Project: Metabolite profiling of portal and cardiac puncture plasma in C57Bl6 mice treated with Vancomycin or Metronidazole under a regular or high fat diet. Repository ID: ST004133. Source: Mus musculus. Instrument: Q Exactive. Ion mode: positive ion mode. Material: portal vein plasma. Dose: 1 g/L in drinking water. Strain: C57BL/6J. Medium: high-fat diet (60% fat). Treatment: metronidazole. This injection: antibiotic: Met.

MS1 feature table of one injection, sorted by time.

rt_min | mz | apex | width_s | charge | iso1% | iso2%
2.62 | 260.184 | 1.9e5 | 11 | - | - | -
2.65 | 172.078 | 1.2e6 | 10 | - | - | -
2.65 | 151.005 | 5.9e5 | 18 | - | - | -
2.65 | 446.051 | 3.5e5 | 54 | - | - | -
2.65 | 250.986 | 3.5e5 | 56 | - | - | -
2.65 | 173.068 | 1.9e6 | 10 | - | - | -
2.65 | 172.063 | 1.2e6 | 7 | - | - | -
2.65 | 193.142 | 9.9e5 | 14 | - | - | -
2.65 | 186.086 | 5.0e5 | 11 | - | - | -
2.65 | 86.096 | 4.9e5 | 6 | - | - | -
2.65 | 223.025 | 4.9e5 | 18 | - | - | -
2.65 | 299.146 | 4.8e5 | 15 | 1 | 19 | -
2.65 | 156.076 | 3.0e5 | 11 | - | - | -
2.65 | 717.054 | 2.8e5 | 54 | - | - | -
2.65 | 142.097 | 2.5e5 | 4 | - | - | -
2.65 | 117.090 | 2.2e5 | 12 | - | - | -
2.65 | 82.052 | 1.8e5 | 3 | - | - | -
2.66 | 172.064 | 1.2e6 | 7 | - | - | -
2.67 | 179.127 | 3.7e5 | 15 | - | - | -
2.67 | 468.386 | 2.9e5 | 14 | - | - | -
2.68 | 144.981 | 1.9e5 | 1 | - | - | -
2.68 | 127.049 | 2.0e6 | 2 | - | - | -
2.68 | 142.097 | 2.1e5 | 1 | - | - | -
2.68 | 785.662 | 1.7e5 | 10 | - | - | -
2.69 | 113.034 | 6.9e5 | 6 | - | - | -
2.69 | 172.085 | 1.8e5 | 7 | - | - | -
2.69 | 342.042 | 1.8e5 | 52 | - | - | -
2.70 | 172.065 | 9.4e5 | 3 | - | - | -
2.70 | 448.048 | 2.6e5 | 55 | - | - | -
2.71 | 497.057 | 2.0e5 | 54 | - | - | -
2.71 | 784.658 | 3.0e5 | 13 | - | - | -
2.72 | 74.096 | 9.3e5 | 14 | - | - | -
2.72 | 194.080 | 2.4e6 | 12 | 1 | 11 | -
2.72 | 713.060 | 6.2e5 | 53 | 1 | 12 | 75
2.72 | 200.127 | 3.4e5 | 14 | - | - | -
2.72 | 499.054 | 2.9e5 | 52 | - | - | -
2.72 | 177.042 | 1.8e5 | 51 | - | - | -
2.73 | 501.051 | 2.1e5 | 50 | - | - | -
2.74 | 219.075 | 3.4e5 | 14 | - | - | -
2.74 | 172.079 | 5.2e5 | 3 | - | - | -
2.75 | 74.060 | 5.4e5 | 2 | - | - | -
2.75 | 135.101 | 3.8e5 | 78 | - | - | -
2.75 | 259.187 | 3.2e5 | 10 | - | - | -
2.77 | 189.061 | 2.1e5 | 20 | - | - | -
2.77 | 144.981 | 4.1e5 | 1 | - | - | -
2.78 | 174.111 | 5.5e5 | 14 | - | - | -
2.78 | 203.080 | 2.6e5 | 14 | - | - | -
2.79 | 263.104 | 5.4e5 | 15 | - | - | -
2.81 | 243.096 | 7.9e5 | 20 | - | - | -
2.81 | 233.090 | 6.3e5 | 12 | - | - | -
2.81 | 189.101 | 1.8e5 | 10 | - | - | -
2.81 | 247.106 | 2.1e6 | 14 | 1 | 15 | -
2.81 | 74.060 | 7.6e5 | 9 | - | - | -
2.81 | 186.111 | 1.9e5 | 15 | - | - | -
2.84 | 217.055 | 1.0e6 | 17 | - | - | -
2.84 | 294.138 | 2.2e5 | 15 | - | - | -
2.85 | 237.168 | 2.2e5 | 19 | - | - | -
2.85 | 174.050 | 8.2e5 | 18 | - | - | -
2.88 | 76.272 | 3.2e5 | 5 | - | - | -
2.89 | 74.096 | 8.1e5 | 6 | - | - | -
2.89 | 340.044 | 4.1e5 | 54 | - | - | -
2.90 | 181.052 | 8.0e5 | 18 | - | - | -
2.90 | 336.050 | 2.8e5 | 56 | - | - | -
2.90 | 700.566 | 2.6e5 | 17 | - | - | -
2.91 | 117.054 | 5.7e5 | 10 | - | - | -
2.91 | 165.111 | 2.8e5 | 16 | - | - | -
2.94 | 81.033 | 3.9e5 | 5 | - | - | -
2.94 | 76.272 | 3.9e5 | 4 | - | - | -
2.95 | 137.070 | 4.2e5 | 10 | 1 | 10 | -
2.96 | 221.120 | 5.2e5 | 19 | - | - | -
2.96 | 337.173 | 4.2e5 | 21 | - | - | -
2.97 | 74.096 | 7.4e5 | 1 | - | - | -
2.98 | 76.272 | 4.9e5 | 5 | - | - | -
2.98 | 179.127 | 3.6e5 | 18 | - | - | -
2.98 | 76.271 | 3.3e5 | 2 | - | - | -
2.99 | 81.033 | 4.3e5 | 7 | - | - | -
3.01 | 117.054 | 8.4e5 | 3 | 1 | 6 | -
3.01 | 99.043 | 4.7e5 | 21 | - | - | -
3.01 | 262.036 | 1.9e5 | 11 | - | - | -
3.01 | 74.096 | 8.4e5 | 3 | - | - | -
3.02 | 76.272 | 5.1e5 | 3 | - | - | -
3.02 | 160.132 | 3.1e5 | 17 | - | - | -
3.03 | 117.054 | 7.5e5 | 1 | - | - | -
3.03 | 245.075 | 1.3e6 | 22 | - | - | -
3.03 | 74.096 | 8.0e5 | 2 | - | - | -
3.06 | 91.021 | 2.6e5 | 11 | - | - | -
3.06 | 76.271 | 3.8e5 | 2 | - | - | -
3.07 | 97.039 | 5.5e5 | 14 | - | - | -
3.07 | 114.037 | 3.2e5 | 20 | - | - | -
3.07 | 117.054 | 6.8e5 | 5 | - | - | -
3.07 | 76.384 | 1.9e5 | 12 | - | - | -
3.08 | 131.117 | 7.4e5 | 6 | - | - | -
3.08 | 111.055 | 5.5e5 | 2 | - | - | -
3.09 | 144.981 | 2.2e5 | 1 | - | - | -
3.10 | 76.384 | 2.2e5 | 2 | - | - | -
3.10 | 79.021 | 4.4e5 | 33 | - | - | -
3.10 | 373.271 | 1.9e5 | 21 | - | - | -
3.14 | 100.075 | 1.1e6 | 3 | - | - | -
3.14 | 131.117 | 8.6e5 | 3 | - | - | -
3.14 | 111.055 | 7.9e5 | 4 | 1 | 6 | -
3.14 | 212.163 | 6.9e5 | 17 | - | - | -
3.14 | 427.322 | 2.2e5 | 20 | - | - | -
3.14 | 74.096 | 7.8e5 | 7 | - | - | -
3.15 | 348.124 | 3.1e5 | 20 | - | - | -
3.16 | 128.045 | 2.0e5 | 18 | - | - | -
3.16 | 111.055 | 7.1e5 | 2 | - | - | -
3.16 | 208.096 | 4.1e5 | 14 | 1 | 16 | -
3.17 | 251.101 | 8.6e5 | 13 | - | - | -
3.17 | 117.054 | 5.8e5 | 8 | - | - | -
3.17 | 76.384 | 2.5e5 | 3 | - | - | -
3.17 | 203.076 | 2.4e5 | 17 | - | - | -
3.17 | 270.187 | 3.0e5 | 19 | 1 | 13 | -
3.18 | 100.075 | 1.4e6 | 2 | - | - | -
3.18 | 74.096 | 6.8e5 | 2 | - | - | -
3.18 | 686.488 | 2.0e5 | 13 | - | - | -
3.19 | 74.096 | 7.7e5 | 2 | - | - | -
3.19 | 86.096 | 4.8e5 | 20 | - | - | -
3.19 | 160.096 | 2.6e6 | 15 | - | - | -
3.19 | 269.184 | 2.0e6 | 20 | - | - | -
3.19 | 347.121 | 1.6e6 | 20 | - | - | -
3.19 | 131.117 | 1.0e6 | 10 | - | - | -
3.19 | 426.318 | 8.3e5 | 20 | - | - | -
3.19 | 194.047 | 3.5e5 | 10 | - | - | -
3.19 | 142.085 | 2.7e5 | 16 | 1 | 10 | -
3.19 | 686.511 | 2.3e5 | 14 | - | - | -
3.20 | 224.090 | 7.3e5 | 10 | - | - | -
3.21 | 668.453 | 5.1e5 | 23 | 1 | 39 | -
3.22 | 76.271 | 5.6e5 | 17 | - | - | -
3.22 | 76.383 | 2.8e5 | 6 | - | - | -
3.22 | 76.382 | 2.0e5 | 4 | - | - | -
3.23 | 686.524 | 1.9e5 | 22 | - | - | -
3.23 | 100.075 | 1.4e6 | 7 | - | - | -
3.24 | 161.099 | 2.2e5 | 14 | - | - | -
3.26 | 76.272 | 7.9e5 | 16 | - | - | -
3.26 | 223.153 | 5.5e5 | 20 | - | - | -
3.26 | 708.445 | 4.9e5 | 17 | 1 | 39 | -
3.26 | 331.268 | 4.1e5 | 18 | 1 | 19 | -
3.26 | 76.383 | 2.9e5 | 2 | - | - | -
3.26 | 731.521 | 6.2e5 | 15 | 1 | 40 | 13
3.27 | 111.055 | 2.4e5 | 3 | - | - | -
3.29 | 76.384 | 2.7e5 | 4 | - | - | -
3.30 | 113.034 | 6.4e5 | 2 | - | - | -
3.32 | 76.272 | 7.0e5 | 5 | - | - | -
3.32 | 135.101 | 2.2e5 | 5 | 1 | 7 | -
3.34 | 100.075 | 9.5e5 | 2 | - | - | -
3.35 | 618.177 | 9.2e5 | 9 | - | - | -
3.35 | 632.166 | 2.1e6 | 10 | - | - | -
3.35 | 74.351 | 3.5e5 | 7 | - | - | -
3.35 | 634.173 | 2.5e5 | 9 | - | - | -
3.35 | 74.350 | 2.1e5 | 3 | - | - | -
3.36 | 670.140 | 4.2e5 | 11 | - | - | -
3.36 | 614.176 | 6.9e5 | 9 | 1 | 40 | -
3.37 | 654.148 | 4.0e5 | 10 | - | - | -
3.37 | 687.166 | 3.4e5 | 13 | - | - | -
3.37 | 667.179 | 6.0e5 | 9 | 1 | 32 | -
3.38 | 668.143 | 1.6e6 | 11 | 1 | 30 | -
3.38 | 633.170 | 9.5e5 | 10 | - | - | -
3.38 | 700.132 | 4.2e5 | 7 | 1 | 46 | 35
3.38 | 657.198 | 3.9e5 | 8 | 1 | 47 | -
3.38 | 74.351 | 3.7e5 | 4 | - | - | -
3.38 | 654.126 | 3.1e5 | 8 | 1 | 39 | -
3.38 | 611.245 | 2.8e5 | 8 | 1 | 44 | -
3.38 | 665.164 | 2.7e5 | 7 | - | - | -
3.38 | 619.158 | 2.1e5 | 9 | - | - | -
3.38 | 652.149 | 1.5e6 | 9 | 1 | 38 | -
3.38 | 199.143 | 1.1e6 | 16 | 1 | 11 | -
3.38 | 685.168 | 9.5e5 | 13 | - | - | -
3.38 | 684.138 | 4.6e5 | 7 | 1 | 37 | 34
3.38 | 648.161 | 1.7e5 | 8 | - | - | -
3.38 | 774.213 | 3.6e5 | 8 | 1 | 47 | -
3.39 | 649.168 | 1.8e5 | 7 | 1 | 40 | -
3.40 | 631.157 | 3.9e5 | 12 | - | - | -
3.40 | 686.171 | 3.9e5 | 11 | - | - | -
3.41 | 682.120 | 1.9e5 | 16 | - | - | -
3.42 | 114.091 | 3.2e5 | 107 | - | - | -
3.42 | 698.208 | 1.8e5 | 12 | - | - | -
3.43 | 116.045 | 4.1e5 | 3 | - | - | -
3.43 | 74.060 | 2.5e5 | 14 | - | - | -
3.44 | 667.135 | 1.6e6 | 13 | - | - | -
3.44 | 165.111 | 4.0e5 | 18 | - | - | -
3.44 | 697.205 | 3.5e5 | 14 | - | - | -
3.44 | 674.129 | 2.0e5 | 12 | 1 | 40 | 35
3.47 | 190.052 | 2.0e5 | 14 | - | - | -
3.47 | 666.126 | 4.2e5 | 9 | - | - | -
3.47 | 669.130 | 3.8e5 | 10 | - | - | -
3.47 | 144.981 | 2.8e5 | 2 | - | - | -
3.47 | 146.979 | 1.8e5 | 2 | - | - | -
3.48 | 86.096 | 3.4e5 | 2 | - | - | -
3.48 | 651.138 | 3.0e5 | 14 | - | - | -
3.49 | 192.068 | 1.8e5 | 12 | - | - | -
3.50 | 703.134 | 7.2e5 | 7 | 1 | 42 | 61
3.50 | 702.103 | 2.4e5 | 8 | 1 | 38 | -
3.50 | 686.108 | 2.2e5 | 6 | 1 | 34 | 62
3.50 | 208.063 | 9.3e5 | 11 | - | - | -
3.51 | 650.132 | 5.3e5 | 7 | - | - | -
3.51 | 701.095 | 1.9e5 | 6 | - | - | -
3.54 | 188.066 | 4.6e5 | 16 | - | - | -
3.54 | 114.054 | 3.0e5 | 14 | - | - | -
3.55 | 144.065 | 2.1e5 | 11 | - | - | -
3.57 | 231.071 | 6.6e5 | 15 | - | - | -
